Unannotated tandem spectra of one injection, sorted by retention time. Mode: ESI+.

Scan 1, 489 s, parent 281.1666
big peaks (30-100%) at m/z 149.0225,150.0257,151.0283.
mid-size peaks (10-30%) at m/z 207.0903.
small peaks (0-10%) at m/z 121.0287,122.0292,123.0311,205.0861,206.0903.

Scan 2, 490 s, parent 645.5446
big peaks (30-100%) at m/z 645.5402.
mid-size peaks (10-30%) at m/z 341.3050.
small peaks (0-10%) at m/z 145.0942,203.1793,252.2734,264.2689,265.2628,265.2767,269.2205,269.2357,278.2893,279.2844,282.2894,283.2818,287.2364,343.2647,361.2668,361.2766,627.5410,627.5659,627.6295,627.6513,643.4612,643.4960.

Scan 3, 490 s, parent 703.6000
big peaks (30-100%) at m/z 59.0624,184.0722,312.2568,339.2849,340.2867,365.2527,562.5461.
mid-size peaks (10-30%) at m/z 314.2615,364.2560,420.2782,561.5456,605.5214.
small peaks (0-10%) at m/z 313.2802,340.3175,365.2729,562.5042,562.5259,685.6548.

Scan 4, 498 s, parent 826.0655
big peaks (30-100%) at m/z 645.6362,807.6873.
mid-size peaks (10-30%) at m/z 262.2526.
small peaks (0-10%) at m/z 184.0730,263.2555,264.2623,626.6168,627.6230,627.6472,642.6041,644.6138,644.6448,646.6567,663.6386,664.6679,685.6147,766.5950,810.6400.

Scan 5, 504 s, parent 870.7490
big peaks (30-100%) at m/z 794.6850,870.7460.
mid-size peaks (10-30%) at m/z 632.6331,812.6968.
small peaks (0-10%) at m/z 59.0635,184.0731,264.2681,614.6226,650.6436,867.9678.

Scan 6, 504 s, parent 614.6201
big peaks (30-100%) at m/z 264.2683,579.5298,614.6176.
mid-size peaks (10-30%) at m/z 313.2753,341.3040.
small peaks (0-10%) at m/z 327.2899,579.3751,597.5307,597.5604.

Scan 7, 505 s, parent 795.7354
big peaks (30-100%) at m/z 264.2680,265.2717,615.6246,633.6341.
mid-size peaks (10-30%) at m/z 603.6250,614.6216,617.6401,793.1492.
small peaks (0-10%) at m/z 252.2681,253.2721,282.2784,283.2807,616.6387,632.6318.

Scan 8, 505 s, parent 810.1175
big peaks (30-100%) at m/z 421.3694,626.5875,792.6677.
mid-size peaks (10-30%) at m/z 264.2769,419.3639,548.4789,629.5870,630.6227,630.6498,632.6470,633.6350,750.5699,750.5895,795.6780.
small peaks (0-10%) at m/z 124.9993,146.9873,184.0737,282.2749,392.2811,419.3376,421.3474,542.3661,615.6181,630.5984,648.6276,751.4944,774.6487.

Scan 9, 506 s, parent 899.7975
big peaks (30-100%) at m/z 899.7944.
mid-size peaks (10-30%) at m/z 632.6351,794.6844,812.6914,841.7132.
small peaks (0-10%) at m/z 88.1131,184.0704,264.2668,614.6182,650.6353,650.6608,656.6105,713.6409,714.6411,816.6989,836.7032,839.5326,839.6784,839.7183,841.6317,841.7718.

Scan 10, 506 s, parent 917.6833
big peaks (30-100%) at m/z 917.6768.
mid-size peaks (10-30%) at m/z 835.6779.
small peaks (0-10%) at m/z 184.0697,601.5085,604.5447,618.5117,632.6450,634.6508,733.6006,734.6053,795.6842,796.7083,797.6880,814.6998,814.7356,815.7018,815.7493,816.6451,816.6845,816.7206,822.4850,830.5658,830.6650,830.7286,834.6850,837.6871,852.5175,857.5782,857.6562,857.6845,858.6016,858.7143,859.6871,882.7445,900.7510,900.7784.

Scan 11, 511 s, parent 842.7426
big peaks (30-100%) at m/z 184.0728,824.6953.
mid-size peaks (10-30%) at m/z 644.6302,662.6437.
small peaks (0-10%) at m/z 185.0761,264.2678,680.6774,839.9807.

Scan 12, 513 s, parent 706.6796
big peaks (30-100%) at m/z 407.3160,409.3290,435.3438,573.4872,601.5170,706.6843.
mid-size peaks (10-30%) at m/z 184.0726,689.5565.
small peaks (0-10%) at m/z 59.0619,137.1405,237.2250,263.2382,437.3602,591.5026,671.5673,689.5813,704.3329.

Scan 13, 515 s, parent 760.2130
big peaks (30-100%) at m/z 184.0728,760.2132.
small peaks (0-10%) at m/z 221.0920,281.0583,283.0465,341.0156,343.0081,505.1091.

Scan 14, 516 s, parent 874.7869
big peaks (30-100%) at m/z 689.6430,816.6949.
small peaks (0-10%) at m/z 184.0733,815.7025.

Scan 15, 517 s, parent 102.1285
big peaks (30-100%) at m/z 60.0468,102.1271.
mid-size peaks (10-30%) at m/z 60.0831.
small peaks (0-10%) at m/z 58.0677,74.0986,84.0808.

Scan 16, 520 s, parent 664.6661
big peaks (30-100%) at m/z 495.2663,496.2662,552.3246,608.3925,646.6509,664.6683.
mid-size peaks (10-30%) at m/z 264.2676,439.2162,549.4829,551.3226,607.4200,628.6304,629.5411,646.6735.
small peaks (0-10%) at m/z 59.0615,282.2741,307.1101,341.3047,384.1432,439.1894,440.1947,440.2126,495.2408,551.3485,607.3844,608.4458,608.4574,646.5710,647.5188,647.5508,647.6534,662.3441.

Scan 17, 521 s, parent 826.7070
big peaks (30-100%) at m/z 646.6483,808.7017,826.6971.
mid-size peaks (10-30%) at m/z 264.2675,628.6373.
small peaks (0-10%) at m/z 184.0713,282.2826,664.6482,664.6756,766.5029,767.5146.

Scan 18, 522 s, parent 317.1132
big peaks (30-100%) at m/z 317.1136.
mid-size peaks (10-30%) at m/z 258.2605.
small peaks (0-10%) at m/z 88.1137,180.1128,256.9636.

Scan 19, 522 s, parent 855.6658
big peaks (30-100%) at m/z 844.6803,855.6700.
small peaks (0-10%) at m/z 184.0734,683.5806,683.6048,714.6453,796.5704,796.5987,807.5777,807.6074,838.7112,839.6938,845.6926.

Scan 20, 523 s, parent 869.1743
big peaks (30-100%) at m/z 184.0724,685.6000,809.5972,844.6748,845.6751,866.6564,867.6583,869.1714.
mid-size peaks (10-30%) at m/z 661.6075,663.6194,683.5914,684.6050,807.5869,808.6125.
small peaks (0-10%) at m/z 146.9813,504.3430,684.5790,685.6392,710.5880,710.6259,807.5615,808.5814,810.5591,810.5894,810.6256,833.5795,833.6495,834.5973.

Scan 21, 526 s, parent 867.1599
big peaks (30-100%) at m/z 683.5910,807.5850,867.1608.
mid-size peaks (10-30%) at m/z 146.9808,661.6119,684.5968,808.5884.
small peaks (0-10%) at m/z 662.6138.

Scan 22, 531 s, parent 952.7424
big peaks (30-100%) at m/z 894.6927,952.7433.
mid-size peaks (10-30%) at m/z 867.6649.
small peaks (0-10%) at m/z 184.0729,808.5939,892.6696.

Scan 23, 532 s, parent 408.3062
big peaks (30-100%) at m/z 149.0223,391.2849.
mid-size peaks (10-30%) at m/z 167.0331,279.1588.
small peaks (0-10%) at m/z 71.0866,113.1328,261.1492.

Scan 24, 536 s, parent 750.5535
big peaks (30-100%) at m/z 750.5544.
mid-size peaks (10-30%) at m/z 59.0629.
small peaks (0-10%) at m/z 60.0664,88.1127,609.5382,707.5002,709.3526,709.3819,748.2452.

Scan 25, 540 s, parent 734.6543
big peaks (30-100%) at m/z 435.3458,437.3618,601.5140.
mid-size peaks (10-30%) at m/z 184.0729,629.5471.
small peaks (0-10%) at m/z 263.2373,265.2530,407.3158,409.3277,439.3758,461.3585,463.3755,489.3997,547.4676,573.5006,635.6384,699.5828,717.5967,717.6287,732.2850.

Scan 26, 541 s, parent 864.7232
big peaks (30-100%) at m/z 864.7117.
mid-size peaks (10-30%) at m/z 829.7279.
small peaks (0-10%) at m/z 311.2597,313.2845,547.4730,549.4870,565.4904,567.5060,573.4906,575.5001,576.5155,577.5078,591.4865,591.5134,593.4931,593.5195,601.5122,603.5427,619.5258,675.6096,675.6382,681.5715,681.6110,681.6559,689.6577,782.5593,805.5665,805.6215,806.5829,809.6017,835.6534,836.5312,836.6568,847.7369,852.6367,861.9089.

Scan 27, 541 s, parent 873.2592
big peaks (30-100%) at m/z 184.0732,688.6293.
mid-size peaks (10-30%) at m/z 185.0753,687.6331,852.6303,852.6675,853.6482,866.6622,873.2628.
small peaks (0-10%) at m/z 124.9998,186.0783,573.4476,687.6007,815.6838,864.6739,864.7122,865.6499,865.7055,866.6144,870.6934,871.6888,871.7208.

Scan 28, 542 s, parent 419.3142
big peaks (30-100%) at m/z 149.0228,419.3081.
mid-size peaks (10-30%) at m/z 155.0039,265.2591,275.1651,301.1357.
small peaks (0-10%) at m/z 59.0632,71.0854,83.0925,127.1541,155.0162,185.1318,293.1815,384.2311,384.3335.

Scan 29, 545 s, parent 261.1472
big peaks (30-100%) at m/z 98.9764,99.9744,99.9800,141.0020,159.0345,159.9991,160.0402,243.1147.
mid-size peaks (10-30%) at m/z 107.0635,140.0049,159.0267.
small peaks (0-10%) at m/z 159.0000.

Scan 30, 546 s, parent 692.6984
big peaks (30-100%) at m/z 413.2668,414.2692,577.5184,692.6956.
mid-size peaks (10-30%) at m/z 301.1404,302.1455.
small peaks (0-10%) at m/z 59.0631,347.1784,634.6392,657.3684,675.5008.

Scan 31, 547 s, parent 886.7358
big peaks (30-100%) at m/z 184.0733,589.4794,689.6347,880.6813.
mid-size peaks (10-30%) at m/z 339.2879,425.3951,573.4863,587.4519,601.5173,613.4879,707.6437,709.6049,821.5977,833.5972,866.6531,869.7037,869.7405.
small peaks (0-10%) at m/z 185.0735,575.5052,591.5048,599.4916,599.5275,615.4829,615.5075,683.5913,701.6091,701.6618,807.5883,828.7197.

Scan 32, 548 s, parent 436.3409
big peaks (30-100%) at m/z 149.0233,391.2837,436.3406.
small peaks (0-10%) at m/z 71.0866,88.1155,113.1317,167.0303,261.0469,261.1430,279.1612,377.1235,383.3455,395.1094,401.3075,419.3210,419.3721.

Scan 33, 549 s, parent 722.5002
big peaks (30-100%) at m/z 423.3448,603.5328,722.5078.
mid-size peaks (10-30%) at m/z 421.3298,425.3603.
small peaks (0-10%) at m/z 59.0624,265.2573,313.2674,435.3399,449.3618,549.4854,589.5212,607.5548,617.5486,663.4545,705.4870.

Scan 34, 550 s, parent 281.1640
big peaks (30-100%) at m/z 149.0226,150.0258,151.0273.
mid-size peaks (10-30%) at m/z 207.0919,281.1647.
small peaks (0-10%) at m/z 121.0275,122.0300,123.0336,205.0847,206.0903.

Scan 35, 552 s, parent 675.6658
big peaks (30-100%) at m/z 640.6284.
mid-size peaks (10-30%) at m/z 360.3520,675.6661.
small peaks (0-10%) at m/z 658.6364.

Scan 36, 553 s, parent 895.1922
big peaks (30-100%) at m/z 711.6253,835.6167,836.6205,895.1939.
mid-size peaks (10-30%) at m/z 689.6415,712.6246.
small peaks (0-10%) at m/z 146.9811,690.6489,891.8373.

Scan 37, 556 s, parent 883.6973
big peaks (30-100%) at m/z 872.7075,883.6933.
small peaks (0-10%) at m/z 184.0741,711.6206,835.6306,873.7092.

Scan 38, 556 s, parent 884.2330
big peaks (30-100%) at m/z 872.7075,873.7116.
mid-size peaks (10-30%) at m/z 184.0727.
small peaks (0-10%) at m/z 711.6251,712.6273,835.6207,836.6217.

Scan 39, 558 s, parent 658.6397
big peaks (30-100%) at m/z 640.6259,658.6417.
mid-size peaks (10-30%) at m/z 360.3513.

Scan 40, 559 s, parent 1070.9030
big peaks (30-100%) at m/z 413.2654,680.6174,1070.8931.
small peaks (0-10%) at m/z 894.6884,896.7109.

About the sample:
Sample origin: Mus musculus
This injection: time: 24 weeks of age; material: sciatic nerve; treatment: high-fat diet plus streptozotocin; strain: C57BL/6
Data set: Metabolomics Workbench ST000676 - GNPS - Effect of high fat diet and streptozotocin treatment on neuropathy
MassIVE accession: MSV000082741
